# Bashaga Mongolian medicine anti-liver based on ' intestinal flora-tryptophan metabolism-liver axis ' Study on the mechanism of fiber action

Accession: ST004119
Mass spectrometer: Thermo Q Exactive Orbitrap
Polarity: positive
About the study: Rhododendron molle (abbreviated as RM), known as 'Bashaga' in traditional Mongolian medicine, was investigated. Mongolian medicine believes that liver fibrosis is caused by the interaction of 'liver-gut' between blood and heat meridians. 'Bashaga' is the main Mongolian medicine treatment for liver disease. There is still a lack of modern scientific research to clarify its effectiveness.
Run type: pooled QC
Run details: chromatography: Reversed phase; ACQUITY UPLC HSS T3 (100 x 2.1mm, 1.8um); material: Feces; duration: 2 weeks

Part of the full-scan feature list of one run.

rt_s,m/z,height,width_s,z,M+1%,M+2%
146,256.0818,5.7e5,12,-,-,-
146,197.0928,5.6e5,17,-,-,-
146,232.1007,5.5e5,6,-,-,-
146,232.1185,5.5e5,23,-,-,-
146,172.0972,5.3e5,34,-,-,-
146,147.1130,4.9e5,19,-,-,-
146,266.1504,4.6e5,25,-,-,-
146,102.1284,4.5e5,19,-,-,-
146,317.1711,4.5e5,10,-,-,-
146,228.0981,4.3e5,29,-,-,-
146,236.1133,4.3e5,8,-,-,-
146,145.0497,4.2e5,11,-,-,-
146,224.1397,4.1e5,15,-,-,-
146,306.1455,4.0e5,12,-,-,-
146,375.1886,3.8e5,21,-,-,-
146,110.0606,3.6e5,8,-,-,-
146,157.1339,3.3e5,12,-,-,-
146,282.1197,3.3e5,10,-,-,-
146,236.1033,3.3e5,12,-,-,-
148,213.1238,1.9e6,17,-,-,-
148,244.1295,1.6e6,15,-,-,-
148,233.1499,1.6e6,10,-,-,-
148,240.0870,1.3e6,12,-,-,-
148,160.1447,1.2e6,6,-,-,-
148,314.1714,1.0e6,12,-,-,-
148,126.0554,1.0e6,12,-,-,-
148,201.1237,8.8e5,19,-,-,-
148,282.1338,8.6e5,12,-,-,-
148,300.1446,8.2e5,10,-,-,-
148,276.1558,7.6e5,12,-,-,-
148,226.1189,7.4e5,23,-,-,-
148,190.0713,6.6e5,12,-,-,-
148,284.0993,6.5e5,6,-,-,-
148,341.1712,6.5e5,17,-,-,-
148,331.1979,5.6e5,15,-,-,-
148,187.1445,5.2e5,27,-,-,-
148,218.1139,5.0e5,8,-,-,-
148,256.0929,4.6e5,8,-,-,-
148,294.1548,4.6e5,12,-,-,-
148,172.1335,4.4e5,10,-,-,-
148,330.1660,4.3e5,17,-,-,-
148,168.1023,4.3e5,23,-,-,-
148,255.1451,3.6e5,12,-,-,-
148,276.1447,3.5e5,16,-,-,-
148,361.1718,3.4e5,8,-,-,-
148,258.1089,3.4e5,12,-,-,-
148,148.0607,3.3e5,12,-,-,-
151,294.1185,2.4e6,8,-,-,-
151,186.0765,2.2e6,17,-,-,-
151,224.1284,2.1e6,10,-,-,-
151,194.1180,2.1e6,8,-,-,-
151,227.1393,2.0e6,17,-,-,-
151,246.1450,1.8e6,12,-,-,-
151,167.1182,1.7e6,8,-,-,-
151,190.1442,1.6e6,8,-,-,-
151,221.1289,1.6e6,8,-,-,-
151,137.1076,1.5e6,10,-,-,-
151,288.2034,1.5e6,12,-,-,-
151,300.1922,1.3e6,10,-,-,-
151,262.1111,1.3e6,8,-,-,-
151,497.1983,1.2e6,10,-,-,-
151,313.1763,1.2e6,23,-,-,-
151,286.1401,1.1e6,15,-,-,-
151,198.0765,1.1e6,15,-,-,-
151,242.1027,1.1e6,17,-,-,-
151,242.1138,1.1e6,17,-,-,-
151,298.1765,1.1e6,12,-,-,-
151,175.1081,1.0e6,10,-,-,-
151,121.0653,9.8e5,8,-,-,-
151,204.1237,8.7e5,21,-,-,-
151,185.0925,8.7e5,10,-,-,-
151,342.1662,8.6e5,12,-,-,-
151,294.2178,8.6e5,8,-,-,-
151,324.1923,8.1e5,8,-,-,-
151,270.1341,7.7e5,21,-,-,-
151,342.1552,7.5e5,17,-,-,-
151,151.0618,7.1e5,17,-,-,-
151,271.1293,6.9e5,23,-,-,-
151,182.1180,6.8e5,8,-,-,-
151,303.1666,6.4e5,12,-,-,-
151,315.1555,6.0e5,23,-,-,-
151,254.1867,5.6e5,12,-,-,-
151,284.1610,5.5e5,21,-,-,-
151,232.1295,5.4e5,8,-,-,-
151,316.1013,5.1e5,8,-,-,-
151,129.1026,4.7e5,23,-,-,-
151,278.1602,4.5e5,8,-,-,-
151,320.1820,4.5e5,19,-,-,-
151,118.0868,4.4e5,25,-,-,-
151,111.0446,4.3e5,15,-,-,-
151,255.0980,4.3e5,12,-,-,-
151,328.1507,3.6e5,17,-,-,-
151,357.1659,3.3e5,15,-,-,-
153,212.1032,2.0e6,10,-,-,-
153,229.1187,1.9e6,15,-,-,-
153,214.1189,1.8e6,17,-,-,-
153,160.0971,1.6e6,8,-,-,-
153,285.1450,1.4e6,17,-,-,-
153,256.1295,1.2e6,15,-,-,-
153,218.1391,1.2e6,19,-,-,-
153,260.1498,1.2e6,17,-,-,-
153,194.0816,1.1e6,15,-,-,-
153,253.0822,1.0e6,12,-,-,-
153,275.1242,9.9e5,15,-,-,-
153,216.1346,9.4e5,12,-,-,-
153,142.0866,9.0e5,12,-,-,-
153,240.1345,8.9e5,15,-,-,-
153,183.1132,8.1e5,12,-,-,-
153,257.1135,7.9e5,23,-,-,-
153,282.1455,7.7e5,17,-,-,-
153,269.1137,7.1e5,17,-,-,-
153,207.1132,7.0e5,19,-,-,-
153,301.1400,6.8e5,21,-,-,-
153,296.1610,6.8e5,27,-,-,-
153,300.1557,6.5e5,21,-,-,-
153,312.1450,6.1e5,19,-,-,-
153,230.1027,6.1e5,19,-,-,-
153,309.1448,6.1e5,25,-,-,-
153,285.1561,6.0e5,17,-,-,-
153,399.1769,5.5e5,8,-,-,-
153,208.0972,5.5e5,19,-,-,-
153,312.1555,4.7e5,31,-,-,-
153,222.1128,4.6e5,31,-,-,-
153,294.1453,4.4e5,31,-,-,-
153,216.0871,4.4e5,19,-,-,-
153,296.1499,3.8e5,19,-,-,-
153,298.1401,3.6e5,21,-,-,-
153,380.1820,3.1e5,23,-,-,-
153,176.0922,2.9e5,15,-,-,-
153,347.1454,2.8e5,12,-,-,-
155,245.1501,1.4e6,19,-,-,-
155,148.0396,1.0e6,15,-,-,-
155,239.1030,7.1e5,15,-,-,-
155,266.1253,6.7e5,8,-,-,-
155,354.2027,5.6e5,21,-,-,-
155,210.0766,5.0e5,23,-,-,-
155,160.0761,5.0e5,13,-,-,-
157,228.1347,2.1e6,15,-,-,-
157,280.1661,1.2e6,11,-,-,-
157,288.1922,1.2e6,17,-,-,-
157,154.0866,1.1e6,13,-,-,-
157,318.2028,9.9e5,8,-,-,-
157,318.1664,9.3e5,21,-,-,-
157,310.1765,9.2e5,21,-,-,-
157,184.1085,8.7e5,10,-,-,-
157,169.0975,7.2e5,21,-,-,-
157,287.1605,6.6e5,25,-,-,-
157,185.1288,5.9e5,25,-,-,-
157,268.1296,4.7e5,27,-,-,-
157,193.0977,4.6e5,17,-,-,-
157,213.0874,4.4e5,25,-,-,-
157,158.1179,4.4e5,27,-,-,-
157,289.1763,4.2e5,15,-,-,-
157,348.1771,3.9e5,10,-,-,-
157,280.1297,3.5e5,27,-,-,-
157,117.9601,3.2e5,30,-,-,-
157,131.9302,3.0e5,23,-,-,-
159,251.1395,2.4e6,13,-,-,-
159,225.1238,2.2e6,25,-,-,-
159,167.0568,2.0e6,6,-,-,-
159,297.1450,1.8e6,25,-,-,-
159,254.1392,1.7e6,11,-,-,-
159,253.1551,1.6e6,19,-,-,-
159,252.1233,1.5e6,19,-,-,-
159,354.1524,1.5e6,8,-,-,-
159,181.1340,1.4e6,8,-,-,-
159,270.1454,1.1e6,11,-,-,-
159,234.1242,9.7e5,13,-,-,-
159,241.1187,9.1e5,21,-,-,-
159,346.1977,9.0e5,15,-,-,-
159,272.1608,8.7e5,21,-,-,-
159,241.1550,8.6e5,23,-,-,-
159,332.1819,8.4e5,15,-,-,-
159,238.1441,7.2e5,11,-,-,-
159,479.1879,7.1e5,11,-,-,-
159,279.1017,6.3e5,11,-,-,-
159,266.1391,6.1e5,25,-,-,-
159,323.1605,6.0e5,15,-,-,-
159,327.1920,5.5e5,30,-,-,-
159,173.1289,5.4e5,17,-,-,-
159,389.2037,5.2e5,13,-,-,-
159,353.1713,5.1e5,15,-,-,-
159,344.1818,5.1e5,31,-,-,-
159,317.1823,4.5e5,23,-,-,-
159,311.1242,4.4e5,19,-,-,-
159,284.1247,4.1e5,19,-,-,-
159,327.1556,4.0e5,23,-,-,-
159,382.1979,4.0e5,11,-,-,-
159,263.1030,4.0e5,32,-,-,-
159,284.1498,3.9e5,29,-,-,-
159,139.0757,3.9e5,17,-,-,-
159,316.1873,3.9e5,23,-,-,-
159,281.1137,3.7e5,25,-,-,-
159,254.1503,3.4e5,13,-,-,-
159,351.1555,3.3e5,28,-,-,-
159,302.1715,3.3e5,17,-,-,-
159,326.1604,3.3e5,17,-,-,-
159,199.1809,3.2e5,30,-,-,-
159,282.1704,2.4e5,23,-,-,-
161,248.1145,2.1e6,8,-,-,-
161,243.1344,1.8e6,15,-,-,-
161,227.9958,1.7e6,8,-,-,-
161,208.1337,1.6e6,11,-,-,-
161,360.2136,1.2e6,15,-,-,-
161,200.0923,1.2e6,11,-,-,-
161,343.1869,1.1e6,19,-,-,-
161,295.1294,9.5e5,15,-,-,-
161,332.2183,8.7e5,8,-,-,-
161,259.1656,7.0e5,21,-,-,-
161,350.1716,6.6e5,8,-,-,-
161,265.1187,6.6e5,21,-,-,-
161,213.1601,6.4e5,32,-,-,-
161,312.1921,6.1e5,23,-,-,-
161,125.9646,5.7e5,57,-,-,-
161,101.0604,5.5e5,8,-,-,-
161,355.1503,5.3e5,13,-,-,-
161,343.1981,5.3e5,17,-,-,-
161,214.1079,5.0e5,19,-,-,-
161,236.1284,4.9e5,25,-,-,-
161,341.1824,4.7e5,13,-,-,-
161,299.1255,4.4e5,48,-,-,-
161,315.1920,4.0e5,15,-,-,-
161,228.0870,3.9e5,29,-,-,-
161,367.1872,3.0e5,17,-,-,-
161,307.1294,2.9e5,23,-,-,-
161,308.1609,2.9e5,19,-,-,-
161,142.1230,2.4e5,11,-,-,-
163,255.1344,2.2e6,17,-,-,-
163,202.1078,1.9e6,10,-,-,-
163,149.0601,1.9e6,8,-,-,-
163,237.1238,1.5e6,17,-,-,-
163,111.9689,1.5e6,38,-,-,-
163,103.0549,1.3e6,8,-,-,-
163,184.0973,1.2e6,13,-,-,-
163,219.1133,1.2e6,8,-,-,-
163,148.1124,1.2e6,10,-,-,-
163,199.1445,1.1e6,19,-,-,-
163,242.1503,1.1e6,11,-,-,-
163,355.1980,9.9e5,8,-,-,-
163,338.1715,8.6e5,11,-,-,-
163,329.1824,8.2e5,11,-,-,-
163,301.1763,7.4e5,17,-,-,-
163,282.1817,7.3e5,11,-,-,-
163,362.1718,7.2e5,8,-,-,-
163,362.2080,6.6e5,11,-,-,-
163,293.1499,6.3e5,23,-,-,-
163,235.1079,5.9e5,13,-,-,-
163,228.1234,5.5e5,36,-,-,-
163,206.1180,5.5e5,8,-,-,-
163,125.9867,5.5e5,93,-,-,-
163,221.0925,5.3e5,15,-,-,-
163,330.2029,5.2e5,23,-,-,-
163,224.0558,5.0e5,8,-,-,-
163,211.1445,5.0e5,29,-,-,-
163,325.1399,5.0e5,21,-,-,-
163,260.1135,4.6e5,11,-,-,-
163,255.1707,4.6e5,15,-,-,-
163,294.1340,4.6e5,8,-,-,-
163,291.1343,4.5e5,30,-,-,-
163,258.1342,4.5e5,21,-,-,-
163,326.2075,3.6e5,55,-,-,-
163,318.1456,3.6e5,8,-,-,-
163,358.1976,3.5e5,17,-,-,-
163,164.1074,3.5e5,8,-,-,-
165,154.0503,2.3e6,10,-,-,-
165,116.0712,1.7e6,38,-,-,-
165,314.2077,8.8e5,13,-,-,-
165,218.0929,8.4e5,13,-,-,-
165,140.0709,7.8e5,25,-,-,-
165,235.1445,7.6e5,28,-,-,-
165,299.1720,5.8e5,10,-,-,-
165,114.9675,5.4e5,94,-,-,-
165,280.1547,5.0e5,13,-,-,-
165,112.9674,4.0e5,84,-,-,-
165,339.1556,3.8e5,32,-,-,-
165,296.1974,3.6e5,17,-,-,-
165,292.1297,3.5e5,19,-,-,-
165,183.0768,3.2e5,11,-,-,-
165,204.1599,2.9e5,10,-,-,-
167,254.1028,1.8e6,11,-,-,-
167,253.1187,9.5e5,31,-,-,-
167,339.1921,9.5e5,15,-,-,-
167,374.2291,7.1e5,8,-,-,-
167,290.1716,5.7e5,25,-,-,-
167,246.0801,5.4e5,8,-,-,-
167,257.1864,4.7e5,8,-,-,-
167,274.1766,4.5e5,19,-,-,-
167,366.1667,4.0e5,17,-,-,-
167,325.1509,4.0e5,8,-,-,-
167,340.1869,3.4e5,46,-,-,-
169,206.0453,2.4e6,11,-,-,-
169,304.1871,1.1e6,8,-,-,-
169,319.1518,8.8e5,9,-,-,-
169,281.1865,6.8e5,15,-,-,-
169,313.1398,6.2e5,23,-,-,-
169,156.1023,4.7e5,23,-,-,-
169,357.2137,4.1e5,13,-,-,-
169,191.0707,3.9e5,13,-,-,-
169,301.1510,3.3e5,9,-,-,-
169,363.1920,3.1e5,19,-,-,-
171,261.1450,2.3e6,13,-,-,-
171,110.5223,1.2e6,19,-,-,-
171,324.2174,1.1e6,11,-,-,-
171,305.1712,9.7e5,13,-,-,-
171,381.2277,5.6e5,19,-,-,-
171,207.0769,4.3e5,9,-,-,-
171,192.1023,3.6e5,36,-,-,-
174,146.0604,2.2e6,11,-,-,-
174,319.1658,2.1e6,11,-,-,-
174,248.1497,1.8e6,11,-,-,-
174,198.1130,1.4e6,21,-,-,-
174,328.2235,1.3e6,13,-,-,-
174,245.1613,9.1e5,9,-,-,-
174,178.9911,5.7e5,59,-,-,-
174,328.1870,5.6e5,13,-,-,-
174,337.1400,5.4e5,15,-,-,-
174,197.0926,5.2e5,11,-,-,-
174,183.1020,5.0e5,19,-,-,-
174,351.1922,4.5e5,19,-,-,-
174,311.1064,4.4e5,9,-,-,-
174,305.1502,4.3e5,28,-,-,-
174,288.1814,4.0e5,13,-,-,-
174,381.1863,4.0e5,13,-,-,-
174,324.1559,3.7e5,25,-,-,-
174,338.2077,3.6e5,17,-,-,-
174,222.1494,3.5e5,15,-,-,-
174,200.1398,2.7e5,11,-,-,-
176,220.1549,2.1e6,11,-,-,-
176,335.1608,1.9e6,9,1,15,-
176,249.1238,1.1e6,13,-,-,-
176,321.1815,9.3e5,11,-,-,-
176,134.0968,9.3e5,9,-,-,-
176,295.1294,8.9e5,11,-,-,-
176,115.0759,6.4e5,11,-,-,-
176,278.1141,5.8e5,11,-,-,-
176,311.1966,5.6e5,17,-,-,-
176,318.2027,5.1e5,11,-,-,-
176,280.0822,4.7e5,9,-,-,-
176,307.1658,4.5e5,28,-,-,-
176,259.1445,4.3e5,11,-,-,-
176,238.1636,4.2e5,13,-,-,-
176,303.1351,4.0e5,15,-,-,-
176,394.2343,3.9e5,15,-,-,-
176,296.1863,3.5e5,11,-,-,-
176,287.1396,2.8e5,13,-,-,-
176,326.2330,2.3e5,13,-,-,-
178,223.1082,1.7e6,15,-,-,-
178,249.1602,1.6e6,13,-,-,-
178,171.9933,1.4e6,59,-,-,-
178,288.1923,1.1e6,9,-,-,-
178,161.1078,1.0e6,9,-,-,-
178,216.1235,1.0e6,28,-,-,-
178,172.9568,7.4e5,44,-,-,-
178,321.1451,6.8e5,11,-,-,-
178,273.1814,6.8e5,9,-,-,-
178,199.9758,5.8e5,36,-,-,-
178,337.1762,5.7e5,19,-,-,-
178,277.1188,4.3e5,25,-,-,-
178,334.1761,4.0e5,15,-,-,-
178,250.2018,3.5e5,15,-,-,-
178,225.1601,3.1e5,13,-,-,-
178,191.1183,3.1e5,15,-,-,-
178,364.1869,2.5e5,19,-,-,-
178,246.1243,2.5e5,17,-,-,-
178,348.1925,2.3e5,19,-,-,-
178,174.9538,2.2e5,30,-,-,-
178,341.2076,2.1e5,13,-,-,-
180,349.1764,1.8e6,13,-,-,-
180,152.9953,1.5e6,66,-,-,-
180,333.1814,1.3e6,13,-,-,-
180,247.1081,1.3e6,9,-,-,-
180,227.1030,5.5e5,15,-,-,-
180,326.1712,4.8e5,15,-,-,-
180,366.2029,4.3e5,26,-,-,-
180,317.1501,2.2e5,19,-,-,-
182,307.9856,2.0e6,8,-,-,-
182,377.1461,1.9e6,8,-,-,-
182,391.1869,1.4e6,6,-,-,-
182,315.1670,1.2e6,8,-,-,-
182,330.2391,1.2e6,8,-,-,-
182,211.1082,1.2e6,13,-,-,-
182,285.1239,1.1e6,11,-,-,-
182,164.0709,1.1e6,6,-,-,-
182,251.1758,1.0e6,13,-,-,-
182,229.0977,1.0e6,6,-,-,-
182,161.0475,9.3e5,11,-,-,-
182,262.1190,9.1e5,11,-,-,-
182,308.1319,8.8e5,6,-,-,-
182,247.1446,8.3e5,15,-,-,-
182,286.1765,7.9e5,36,-,-,-
182,359.2293,7.4e5,15,-,-,-
182,373.2449,6.9e5,13,-,-,-
182,498.2819,6.6e5,11,-,-,-
182,313.1628,5.8e5,11,-,-,-
182,342.2393,5.5e5,13,-,-,-
182,389.2401,5.3e5,8,-,-,-
182,274.2017,5.2e5,13,-,-,-
182,277.1556,5.1e5,28,-,-,-
182,236.1649,5.1e5,15,-,-,-
182,211.1697,4.9e5,13,-,-,-
